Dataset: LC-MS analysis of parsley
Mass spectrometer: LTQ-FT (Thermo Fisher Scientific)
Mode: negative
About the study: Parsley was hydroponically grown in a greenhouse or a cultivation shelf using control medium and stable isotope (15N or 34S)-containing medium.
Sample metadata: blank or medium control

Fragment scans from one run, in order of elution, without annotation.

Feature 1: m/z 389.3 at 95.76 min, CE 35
371.3 (100)
373.3 (12)
372.3 (11)

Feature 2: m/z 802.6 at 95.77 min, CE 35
742.5 (100)
785.2 (21)
784.1 (10)
793.6 (9)
756.8 (8)
756.2 (5)
458.2 (3)
467.3 (3)

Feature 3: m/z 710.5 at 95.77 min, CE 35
279.3 (100)
692.4 (33)
280.4 (28)
387.5 (25)
447.2 (12)
388.6 (8)
642.4 (6)
710.4 (6)
527.9 (5)
605.0 (4)
676.3 (4)
448.5 (4)
655.5 (3)

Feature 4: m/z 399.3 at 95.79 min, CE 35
381.9 (100)
381.1 (19)
364.0 (19)
343.4 (16)
345.3 (10)
355.3 (9)
352.9 (7)
325.5 (7)
363.2 (7)
327.5 (6)
339.4 (4)
197.2 (3)

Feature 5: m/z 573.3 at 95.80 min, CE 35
519.5 (100)
555.3 (18)
556.2 (12)
529.4 (7)
526.8 (5)
495.5 (4)

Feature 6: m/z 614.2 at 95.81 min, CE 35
614.1 (100)
568.1 (73)
595.9 (63)
367.1 (48)
597.2 (46)
485.3 (33)
604.6 (29)
570.6 (29)
577.8 (22)
606.3 (22)
277.5 (19)
546.0 (18)
405.5 (15)
283.0 (15)
236.6 (15)
473.6 (13)
569.4 (13)
586.1 (12)
423.4 (12)
447.6 (11)
561.9 (11)
513.3 (10)
554.7 (9)
269.1 (8)
553.7 (7)
340.5 (7)
549.2 (6)
593.7 (5)

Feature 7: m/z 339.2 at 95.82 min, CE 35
321.3 (100)
271.3 (25)
183.0 (22)
285.0 (20)
323.2 (13)
295.2 (5)
311.3 (4)
184.1 (4)
277.3 (4)

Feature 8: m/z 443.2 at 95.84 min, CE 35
381.1 (100)
271.3 (46)
409.3 (15)
390.4 (12)
399.5 (12)
349.1 (10)
401.3 (10)
353.3 (8)
426.8 (7)
388.4 (7)
427.5 (7)
183.1 (6)
143.0 (6)
337.4 (5)
428.3 (5)
400.3 (5)
411.9 (4)
387.8 (4)
343.4 (4)

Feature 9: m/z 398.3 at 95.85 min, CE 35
380.0 (100)
381.0 (77)
344.5 (65)
354.1 (57)
352.2 (34)
326.3 (26)
277.5 (25)
360.4 (20)
297.1 (15)
362.4 (12)
170.8 (8)
334.7 (6)
359.7 (5)
330.0 (5)
371.3 (4)
318.2 (4)
116.0 (3)

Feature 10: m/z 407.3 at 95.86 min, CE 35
390.4 (100)
389.4 (10)
344.4 (6)

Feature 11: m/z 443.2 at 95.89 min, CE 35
387.3 (100)
353.3 (63)
407.3 (27)
337.4 (22)
339.3 (21)
388.6 (18)
425.2 (16)
389.4 (15)
424.2 (15)
399.1 (15)
355.3 (14)
323.7 (13)
400.5 (11)
415.5 (10)
277.3 (9)
235.2 (8)
427.6 (8)
434.8 (8)
237.2 (7)
426.1 (7)
397.0 (6)
379.2 (5)
257.2 (5)
151.0 (5)
429.0 (5)
171.7 (5)
311.4 (4)
401.4 (4)

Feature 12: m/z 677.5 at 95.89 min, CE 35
659.5 (100)
631.0 (50)
677.8 (43)
612.9 (36)
641.9 (30)
656.6 (28)
633.3 (28)
660.1 (24)
661.7 (20)
566.8 (19)
614.2 (19)
631.7 (16)
629.3 (14)
641.1 (13)
340.8 (12)
660.8 (11)
675.8 (11)
634.8 (9)
549.6 (9)
609.6 (8)
667.7 (8)
533.2 (7)
361.5 (7)
623.5 (6)
465.0 (6)
658.7 (6)
618.9 (6)
527.1 (6)

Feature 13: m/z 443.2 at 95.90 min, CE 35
381.1 (100)
401.4 (40)
271.3 (38)
426.9 (37)
388.4 (22)
399.2 (15)
427.9 (12)
353.4 (10)
349.4 (9)
387.4 (8)
409.5 (8)
355.0 (8)
390.6 (7)
393.1 (7)
357.7 (6)
373.4 (5)
391.3 (5)
364.8 (3)
229.1 (3)

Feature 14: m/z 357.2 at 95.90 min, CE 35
339.3 (100)
341.3 (15)
285.2 (5)
311.2 (3)
297.4 (3)
323.4 (3)

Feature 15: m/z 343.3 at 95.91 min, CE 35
325.4 (100)
327.4 (12)
311.3 (9)
326.3 (7)

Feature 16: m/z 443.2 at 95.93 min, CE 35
387.5 (100)
353.4 (53)
389.2 (53)
407.3 (48)
425.4 (40)
335.2 (33)
399.5 (30)
424.7 (29)
371.0 (21)
369.3 (20)
378.0 (18)
313.3 (17)
337.3 (17)
339.4 (16)
415.2 (12)
426.3 (11)
171.2 (11)
177.1 (10)
324.1 (10)
397.2 (9)
390.8 (9)
275.1 (8)
398.8 (8)
241.5 (8)
376.0 (8)
143.0 (7)
385.5 (7)
293.4 (7)

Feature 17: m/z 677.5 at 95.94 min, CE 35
659.3 (100)
613.2 (31)
631.2 (28)
551.2 (17)
593.4 (17)
677.9 (16)
641.4 (15)
669.8 (15)
639.6 (13)
619.2 (12)
537.3 (12)
660.3 (10)
319.0 (9)
437.1 (9)
565.1 (8)
633.8 (8)
605.2 (7)
311.2 (7)
657.1 (7)
439.5 (5)
341.4 (5)
493.7 (5)
609.0 (5)

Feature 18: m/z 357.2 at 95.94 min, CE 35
339.3 (100)
341.4 (16)
323.3 (4)
313.2 (4)
187.2 (3)
311.1 (3)
285.3 (3)

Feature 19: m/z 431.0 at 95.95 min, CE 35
412.6 (100)
413.2 (54)
339.3 (32)
341.2 (29)
281.2 (28)
342.4 (22)
363.3 (18)
169.0 (17)
386.8 (14)
358.1 (13)
413.8 (11)
431.2 (10)
324.7 (10)
340.2 (10)
385.3 (9)
415.4 (9)
264.4 (8)
323.5 (8)
403.4 (8)
303.0 (7)
152.8 (7)
395.5 (7)
224.1 (6)
318.4 (6)
211.9 (5)
384.3 (5)
322.6 (4)
367.2 (4)

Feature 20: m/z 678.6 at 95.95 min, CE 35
660.4 (100)
678.8 (66)
661.3 (42)
633.7 (37)
606.6 (23)
365.2 (16)
598.5 (11)
632.4 (11)
330.9 (10)
610.8 (9)
427.1 (7)
297.4 (6)
575.2 (5)
582.2 (5)
223.2 (5)
330.0 (5)
620.0 (4)
385.8 (3)

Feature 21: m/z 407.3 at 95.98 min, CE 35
389.4 (100)
343.4 (10)

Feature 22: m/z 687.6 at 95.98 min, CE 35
642.9 (100)
642.2 (24)
657.2 (9)
581.0 (8)
560.5 (6)
670.6 (4)
471.4 (4)
671.6 (4)
613.1 (4)
641.4 (3)
673.1 (3)

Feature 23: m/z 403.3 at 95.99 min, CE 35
385.3 (100)
387.3 (44)
339.2 (13)
357.3 (12)
325.5 (8)
227.2 (5)
167.2 (5)
149.0 (5)
367.1 (4)
359.7 (4)
345.6 (4)
313.2 (4)
134.9 (4)
360.8 (3)
153.1 (3)

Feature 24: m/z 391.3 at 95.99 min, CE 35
345.3 (100)
373.3 (60)
327.3 (39)
337.2 (10)
374.4 (8)
375.4 (4)

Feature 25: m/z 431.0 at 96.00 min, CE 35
413.0 (100)
169.0 (32)
281.0 (30)
339.4 (29)
415.4 (15)
342.4 (13)
391.1 (13)
394.9 (12)
358.0 (10)
387.0 (9)
257.5 (8)
385.1 (8)
343.4 (8)
333.4 (6)
414.6 (6)
336.5 (6)
422.5 (6)
187.0 (6)
340.4 (6)
231.3 (5)
376.5 (5)
326.3 (4)
368.4 (3)
402.5 (3)
335.0 (3)
282.2 (3)
305.2 (3)

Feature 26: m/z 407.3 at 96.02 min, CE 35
389.3 (100)
343.3 (10)

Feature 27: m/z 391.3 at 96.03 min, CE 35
345.3 (100)
373.3 (63)
327.4 (23)
337.3 (18)
346.8 (7)
374.3 (7)
375.3 (6)
372.3 (4)

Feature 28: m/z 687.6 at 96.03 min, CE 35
642.7 (100)
641.9 (27)
670.1 (7)
673.4 (6)
631.2 (4)
581.3 (4)
679.6 (3)
654.9 (3)
644.3 (3)

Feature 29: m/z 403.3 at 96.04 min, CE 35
387.4 (100)
339.4 (68)
385.4 (67)
384.7 (33)
371.4 (26)
367.3 (14)
383.0 (11)
359.0 (11)
369.4 (10)
149.1 (9)
152.8 (9)
348.8 (8)
403.0 (7)
305.1 (6)
291.7 (5)
205.1 (5)
357.1 (4)
346.8 (4)
345.3 (4)
175.2 (4)
397.2 (4)
355.1 (4)
388.5 (3)
301.2 (3)

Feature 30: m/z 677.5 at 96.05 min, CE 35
660.6 (100)
631.9 (60)
677.9 (55)
634.4 (33)
659.9 (32)
396.4 (22)
633.3 (18)
642.5 (16)
630.4 (15)
523.5 (14)
527.0 (13)
597.0 (12)
637.8 (12)
579.7 (11)
376.8 (11)
618.5 (9)
472.9 (9)
298.6 (7)
613.2 (7)
508.3 (7)
664.1 (7)
353.2 (6)
659.1 (6)
594.7 (6)
571.2 (6)
670.0 (3)

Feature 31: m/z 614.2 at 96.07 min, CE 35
567.8 (100)
614.1 (94)
596.1 (88)
552.7 (50)
548.2 (44)
570.6 (37)
596.8 (31)
540.3 (29)
349.9 (24)
568.7 (22)
559.3 (22)
401.2 (21)
594.2 (19)
480.4 (19)
481.3 (17)
339.2 (16)
526.4 (16)
333.2 (15)
533.0 (14)
396.4 (13)
467.5 (13)
359.5 (13)
578.5 (13)
321.2 (10)
575.3 (10)
244.8 (9)
329.6 (9)
343.1 (9)

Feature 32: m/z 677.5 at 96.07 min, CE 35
661.3 (100)
271.4 (63)
662.4 (61)
633.1 (58)
635.1 (33)
558.2 (31)
635.9 (30)
663.4 (27)
633.9 (26)
535.5 (26)
411.0 (21)
644.7 (20)
659.3 (19)
612.2 (19)
605.6 (17)
426.8 (16)
323.2 (16)
393.1 (15)
656.1 (11)
594.0 (11)
415.4 (10)
407.5 (10)
471.5 (9)
273.2 (9)
433.0 (8)
411.8 (7)
614.9 (6)
429.6 (6)

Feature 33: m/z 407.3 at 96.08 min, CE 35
390.4 (100)
389.4 (26)
344.3 (8)
330.3 (4)

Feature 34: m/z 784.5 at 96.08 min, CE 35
456.4 (100)
455.4 (36)
454.3 (22)
750.5 (20)
768.9 (14)
767.7 (11)
748.6 (8)
441.1 (6)
749.6 (6)
763.4 (4)

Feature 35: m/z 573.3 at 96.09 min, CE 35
519.5 (100)
555.3 (22)
529.1 (15)
529.8 (4)
556.3 (4)

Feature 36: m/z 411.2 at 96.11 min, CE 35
339.3 (100)
393.4 (39)
357.3 (32)
392.5 (29)
281.4 (20)
367.3 (12)
365.3 (11)
411.0 (9)
295.4 (8)
395.2 (8)
390.6 (7)
353.0 (7)
368.7 (6)
375.1 (6)
391.4 (5)
341.2 (4)
155.1 (3)
396.5 (3)

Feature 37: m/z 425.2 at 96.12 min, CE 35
407.3 (100)
379.4 (38)
381.5 (28)
363.6 (24)
353.4 (24)
335.4 (22)
371.4 (14)
327.3 (8)
389.6 (7)
337.3 (7)
409.1 (7)
405.0 (5)
311.2 (4)
239.0 (4)
401.7 (3)
213.2 (3)

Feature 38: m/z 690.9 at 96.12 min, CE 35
644.8 (100)
673.5 (64)
654.6 (60)
660.6 (47)
649.5 (45)
690.9 (44)
339.3 (40)
643.0 (37)
591.2 (32)
409.4 (31)
657.1 (29)
672.8 (27)
344.9 (24)
672.1 (23)
615.1 (22)
389.0 (21)
564.2 (20)
626.0 (19)
583.3 (19)
651.5 (17)
535.3 (16)
437.1 (16)
239.3 (15)
674.6 (14)
609.1 (13)
340.5 (12)
611.3 (12)
663.2 (12)

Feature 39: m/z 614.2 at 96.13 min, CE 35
595.5 (100)
546.1 (93)
614.0 (90)
596.3 (38)
271.5 (36)
523.6 (26)
567.6 (26)
283.3 (23)
585.6 (20)
540.5 (17)
253.3 (17)
429.4 (16)
466.3 (16)
352.2 (15)
445.9 (14)
316.2 (13)
367.2 (13)
570.2 (13)
454.0 (12)
525.6 (12)
285.1 (11)
505.6 (10)
578.6 (9)
361.2 (8)
552.1 (6)
548.3 (6)
605.0 (5)

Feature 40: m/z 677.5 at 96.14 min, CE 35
271.5 (100)
638.8 (47)
660.9 (44)
662.1 (42)
633.3 (42)
411.0 (33)
635.6 (32)
457.3 (30)
671.0 (29)
427.1 (23)
645.1 (18)
619.2 (17)
297.1 (16)
555.9 (12)
267.1 (9)
401.7 (7)
580.3 (7)
395.0 (6)
643.5 (6)
353.3 (5)
662.8 (4)
397.1 (4)
568.7 (3)
437.6 (3)

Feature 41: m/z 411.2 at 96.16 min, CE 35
339.3 (100)
353.0 (38)
392.5 (38)
367.3 (27)
357.3 (23)
393.4 (21)
281.3 (20)
365.5 (18)
375.0 (10)
395.2 (10)
390.4 (8)
401.7 (7)
391.4 (6)
394.1 (6)
341.1 (6)
263.4 (6)
368.3 (5)
349.5 (5)
305.0 (4)
241.2 (4)
219.3 (4)
299.2 (3)
343.7 (3)

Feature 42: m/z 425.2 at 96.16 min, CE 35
407.3 (100)
363.2 (17)
379.1 (16)
353.5 (16)
339.6 (15)
381.3 (11)
277.1 (9)
405.4 (8)
346.9 (7)
389.2 (6)
152.9 (6)
273.1 (4)
341.1 (4)
392.1 (4)
337.5 (3)
377.4 (3)
422.9 (3)
259.2 (3)

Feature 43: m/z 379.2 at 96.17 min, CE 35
361.2 (100)
321.2 (33)
311.4 (22)
299.2 (21)
343.3 (19)
293.0 (19)
333.0 (12)
344.8 (8)
335.4 (8)
207.3 (7)
334.8 (6)
350.8 (6)
199.1 (5)
111.3 (5)
288.9 (5)
265.0 (3)

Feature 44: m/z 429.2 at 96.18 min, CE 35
341.4 (100)
411.3 (94)
339.3 (84)
357.4 (35)
409.1 (31)
327.3 (12)
321.3 (10)
325.2 (10)
401.1 (10)
159.0 (9)
414.2 (8)
392.7 (8)
387.7 (7)
382.2 (7)
385.9 (6)
407.4 (6)
369.2 (6)
144.8 (6)
383.2 (5)
265.2 (5)
359.3 (5)
323.2 (5)
343.4 (5)
181.1 (4)
370.0 (4)
396.6 (4)
143.8 (4)
375.2 (3)

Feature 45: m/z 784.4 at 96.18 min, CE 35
454.3 (100)
455.2 (70)
749.6 (24)
767.3 (12)
748.6 (10)
768.1 (6)
581.5 (6)
722.9 (5)
741.6 (5)
369.4 (4)
440.2 (4)
439.2 (4)
739.2 (4)
640.4 (3)

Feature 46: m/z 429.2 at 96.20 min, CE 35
341.3 (100)
411.4 (72)
339.4 (46)
410.5 (38)
343.3 (16)
321.4 (13)
144.0 (11)
327.4 (11)
355.4 (9)
328.6 (8)
383.3 (8)
357.2 (7)
393.1 (7)
263.5 (7)
413.3 (6)
176.8 (6)
415.5 (6)
323.1 (5)
414.3 (5)
374.6 (5)
387.0 (5)
281.5 (4)
204.3 (4)
395.4 (4)
365.3 (4)
325.3 (4)
375.5 (4)
158.9 (3)

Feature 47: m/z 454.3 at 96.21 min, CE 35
408.4 (100)
407.7 (13)
436.0 (9)

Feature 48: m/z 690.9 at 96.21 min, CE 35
644.7 (100)
672.5 (41)
690.8 (29)
681.8 (15)
646.3 (14)
685.2 (13)
675.8 (10)
543.0 (9)
648.5 (8)
632.2 (7)
682.5 (7)
443.5 (6)
607.2 (6)
673.6 (6)
654.0 (5)
674.9 (5)
622.8 (5)
663.3 (5)
579.1 (5)
489.6 (5)
360.2 (5)
317.1 (4)
621.9 (4)
609.1 (4)
585.0 (4)
636.7 (4)
241.3 (4)
441.2 (4)

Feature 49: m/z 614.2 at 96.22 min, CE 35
595.5 (100)
596.4 (54)
316.2 (43)
577.5 (41)
567.4 (38)
568.2 (34)
525.6 (30)
555.5 (26)
329.6 (25)
504.1 (23)
357.1 (23)
570.4 (22)
546.0 (22)
592.6 (20)
580.1 (20)
308.7 (17)
438.4 (16)
406.4 (15)
362.8 (15)
557.3 (13)
578.2 (12)
534.6 (11)
597.4 (10)
317.1 (10)
539.9 (8)
293.5 (8)
387.2 (7)
492.0 (5)

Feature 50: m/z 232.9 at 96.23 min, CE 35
215.0 (100)
188.9 (4)

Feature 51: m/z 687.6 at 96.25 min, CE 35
641.7 (100)
669.4 (7)
671.4 (5)
670.5 (4)
